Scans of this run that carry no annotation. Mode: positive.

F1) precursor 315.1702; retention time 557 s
strong (>30%): 154.1077 170.0848 315.1694
medium (5-30%): 171.0883
weak (<5%): 114.9606 115.9669 116.9732 153.1015 155.1113 181.0858 186.1640 216.1559 251.0572 283.1133

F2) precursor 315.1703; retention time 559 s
strong (>30%): 154.1078 170.0849 315.1685
weak (<5%): 95.0846 114.9608 115.9668 116.9733 133.1008 134.0805 149.0954 153.1012 155.1116 159.1162 161.1323 171.0889 181.0863 186.1642 187.1110 213.1251 216.1558 227.1416 237.1622 241.1213 241.1932 251.0573 255.1374 255.1734 255.2100 265.1589 269.1886 283.1115 283.1681 287.1988 297.1477 297.1827 297.2187

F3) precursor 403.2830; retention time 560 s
strong (>30%): 335.2349 353.2452 385.2718 403.2859
medium (5-30%): 97.0639 109.0637 177.1263 291.0808 325.2502 336.2206 367.2601

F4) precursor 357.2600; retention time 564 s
strong (>30%): 357.2595
weak (<5%): 340.3554

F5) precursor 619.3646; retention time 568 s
strong (>30%): 619.3609
weak (<5%): 104.1064 132.1008 184.0714 339.2502 458.3400 547.3646

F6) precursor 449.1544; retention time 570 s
strong (>30%): 69.0698 81.0695 95.0853 97.1008 107.0853 109.1007 121.1007 123.1167 125.0954 131.0848 135.0801 135.1165 137.0594 147.1157 149.1321 159.1163 165.0529 197.2175 199.1470 213.1282 231.1359 235.1500 403.2614 413.2878 414.8458 431.2935 431.9951 433.0011
medium (5-30%): 109.9934 126.1615 137.0954 161.1328 208.8011 225.1267 340.1233 369.8264

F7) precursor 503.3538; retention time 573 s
strong (>30%): 503.3475
weak (<5%): 55.9175 72.9444 76.9673 82.9870 110.9328 120.1550 159.1159 325.8185 458.8715 489.0576

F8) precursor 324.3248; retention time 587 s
strong (>30%): 324.3240
medium (5-30%): 324.0914
weak (<5%): 323.9994 324.1993 324.2339

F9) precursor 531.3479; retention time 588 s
strong (>30%): 531.3466

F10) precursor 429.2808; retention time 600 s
strong (>30%): 95.0847 109.1007 121.1004 147.1162 161.1319 311.2929 340.3286 397.2305 411.2864 411.3240

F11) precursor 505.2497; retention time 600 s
strong (>30%): 154.9916 178.9493
medium (5-30%): 252.9678
weak (<5%): 81.0692 85.0642 93.0691 95.0847 101.0589 107.0846 109.1008 111.0793 119.0846 121.1000 123.1159 125.0952 129.0540 133.1004 135.0796 135.1161 137.0952 137.1311 145.1002 147.1156 149.0946 151.1108 159.1157 161.1313 163.1107 167.1060 173.1310 179.1057 196.9600 205.1210 219.1360 241.1567 473.2682

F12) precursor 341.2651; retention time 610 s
strong (>30%): 341.2645
medium (5-30%): 340.3923 341.3936

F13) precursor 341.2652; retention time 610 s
strong (>30%): 340.3922 341.2645
medium (5-30%): 341.3943

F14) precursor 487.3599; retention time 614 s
strong (>30%): 487.3087 487.3611

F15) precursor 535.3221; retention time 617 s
strong (>30%): 534.2798 535.3220

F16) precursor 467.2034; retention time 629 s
strong (>30%): 198.9637 242.9534 311.0883 355.0779 467.2025
medium (5-30%): 312.0916 356.0812
weak (<5%): 62.9813 89.0592 109.1005 133.0853 199.9672 224.9429 243.9565 337.0666

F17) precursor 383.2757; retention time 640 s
strong (>30%): 383.2740
medium (5-30%): 383.1278 383.3115
weak (<5%): 382.1203 382.3449

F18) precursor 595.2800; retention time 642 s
strong (>30%): 595.2758
medium (5-30%): 535.2567
weak (<5%): 62.9621 122.1606 133.0850 169.0670 198.2393 231.0587 254.9734 323.0844 327.0188 333.1681 343.0677 414.7272 442.0454 442.9894 516.5586 533.2474 534.2505 551.2975 577.3026 580.2543

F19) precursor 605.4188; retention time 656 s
strong (>30%): 545.2516
medium (5-30%): 546.2545 573.2463 605.4204
weak (<5%): 95.0848 109.1004 119.0844 121.1000 123.1155 133.1002 159.1158 161.1309 173.1318 213.1624 215.1783 239.1768 257.1886 459.2157 485.2324 486.1976 499.2094 513.2263 517.2563 545.3563 574.2500

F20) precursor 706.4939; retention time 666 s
strong (>30%): 495.2623 551.3240 607.3852
medium (5-30%): 327.0767 439.1980 453.2169 454.2197 580.3485
weak (<5%): 71.0850 73.9106 77.0229 77.0638 81.0690 84.1153 97.8828 104.0160 191.9261 302.1151 377.2310 578.2882 663.4409

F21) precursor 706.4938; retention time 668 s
strong (>30%): 495.2621 551.3236 607.3846
medium (5-30%): 181.1570 184.0716 328.0756 439.1951 454.2137 580.3502
weak (<5%): 64.9311 68.9276 97.0989 99.9636 107.0219 125.8754 136.1171 149.8498 204.7659 212.0009 213.0291 283.2614 293.3631 309.3517 319.7377 394.1639 413.4747 455.7295

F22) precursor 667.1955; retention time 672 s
strong (>30%): 520.1278
medium (5-30%): 592.1513 635.1696 667.1902
weak (<5%): 57.9725 62.8936 93.9088 97.0372 121.9412 149.1317 152.9772 169.0896 195.2251 274.3186 275.0920 311.2937 501.4045 509.6066 521.1331 552.1552 607.1729 608.1775 630.3940

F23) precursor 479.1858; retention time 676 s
strong (>30%): 260.1057 261.1131 274.1209 275.1288 451.1631 456.1684 474.1791
medium (5-30%): 191.0354 217.0506 219.0666 232.0751 246.0899 273.1148 286.9873 288.1366 297.0074 311.0238 315.0178 315.1598 316.1681 325.0374 339.0520 341.0692 353.0695 355.0853 367.0851 376.2127 395.1174 433.1522 438.1560 479.1823
weak (<5%): 207.0292 233.0815 247.0983 270.9917 327.0534

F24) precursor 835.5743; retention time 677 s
strong (>30%): 425.3210 755.6138
medium (5-30%): 426.3251 756.6171 835.5760
weak (<5%): 89.0593 411.2656

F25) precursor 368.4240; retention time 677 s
strong (>30%): 368.1086 368.4230
weak (<5%): 367.0984

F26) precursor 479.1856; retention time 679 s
strong (>30%): 260.1056 261.1132 274.1210 275.1288 451.1634 456.1683 474.1788
medium (5-30%): 191.0351 217.0505 219.0666 232.0748 233.0826 246.0900 247.0976 259.1001 262.2508 263.2550 270.9918 273.1139 286.9867 288.1365 297.0070 301.0023 311.0224 315.1606 316.1677 327.0525 339.0542 341.0696 353.0681 355.0845 376.2126 395.1161 433.1502 438.1560 479.1841

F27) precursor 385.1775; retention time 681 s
strong (>30%): 385.1773
weak (<5%): 95.0849 109.1007 173.1317 315.1723 367.2979

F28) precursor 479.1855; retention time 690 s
strong (>30%): 246.0898 260.1053 261.1130 274.1208 451.1628 456.1681 474.1786
medium (5-30%): 191.0352 205.0506 217.0506 219.0659 247.0975 259.0986 273.1129 275.1286 282.9918 286.9865 287.1303 288.1367 297.0073 301.0017 311.0221 315.0179 315.1599 316.1673 325.0397 327.0537 339.0535 341.0689 353.0671 355.0849 367.0840 395.1162 433.1527 438.1569 479.1847

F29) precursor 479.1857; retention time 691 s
strong (>30%): 246.0901 260.1055 261.1132 274.1210 316.1677 451.1631 456.1684 474.1791
medium (5-30%): 191.0353 205.0510 219.0670 247.0974 259.0999 273.1142 275.1286 282.9915 286.9859 287.1300 288.1365 297.0070 301.0022 311.0217 315.0166 315.1601 325.0385 327.0542 339.0541 341.0694 353.0686 355.0849 367.0845 376.2123 395.1161 433.1533 438.1562 479.1794

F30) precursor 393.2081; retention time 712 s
strong (>30%): 393.2072
medium (5-30%): 322.2506
weak (<5%): 158.9857 173.0948

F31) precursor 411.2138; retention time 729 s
strong (>30%): 411.2132
medium (5-30%): 142.9376
weak (<5%): 53.0156 55.0180 111.1163 125.8776 343.1258

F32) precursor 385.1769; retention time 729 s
strong (>30%): 385.1758
medium (5-30%): 385.2899

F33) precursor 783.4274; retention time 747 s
strong (>30%): 555.2176 783.4249
medium (5-30%): 270.9845 273.1785 329.0255 556.2206
weak (<5%): 230.9917 288.9961 307.2221 453.2801

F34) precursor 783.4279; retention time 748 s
strong (>30%): 555.2170 783.4241
medium (5-30%): 270.9843 273.1784 556.2208
weak (<5%): 230.9919 274.1825 288.9935 307.2235 323.0391 329.0255 453.2799

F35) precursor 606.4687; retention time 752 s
strong (>30%): 348.2482 606.4684
medium (5-30%): 334.2359
weak (<5%): 72.9545 79.1112 95.0283 127.1196 151.8406 175.1742 320.9251 325.1359 348.7964 349.2527 352.2477 362.2664 385.1728 422.8411 505.2782 517.5480 519.5578

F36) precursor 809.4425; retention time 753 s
strong (>30%): 555.2162 581.2315 809.4377
medium (5-30%): 270.9836 273.1776 299.1932 329.0251 556.2199 582.2339
weak (<5%): 230.9919 288.9940 479.2898 581.3055

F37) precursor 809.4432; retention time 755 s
strong (>30%): 555.2166 581.2321 809.4383
medium (5-30%): 270.9839 273.1785 299.1936 329.0258 556.2219 582.2357
weak (<5%): 92.9662 96.0572 108.0456 113.0471 230.9912 249.0004 288.9945 330.1927 333.2351 771.8495 803.8958

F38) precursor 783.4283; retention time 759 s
strong (>30%): 555.2170 783.4242
medium (5-30%): 270.9842 273.1783 556.2201
weak (<5%): 230.9911 274.1810 288.9933 307.2215 329.0256 453.2772 555.3244

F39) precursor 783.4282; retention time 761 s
strong (>30%): 555.2174 783.4247
medium (5-30%): 270.9842 273.1786 556.2210
weak (<5%): 230.9930 274.1813 288.9948 307.2230 329.0260

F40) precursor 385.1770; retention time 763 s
strong (>30%): 385.1761 385.2895
medium (5-30%): 385.3347
weak (<5%): 384.3302

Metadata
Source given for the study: environmental samples
Acquired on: LTQ Orbitrap Elite
Run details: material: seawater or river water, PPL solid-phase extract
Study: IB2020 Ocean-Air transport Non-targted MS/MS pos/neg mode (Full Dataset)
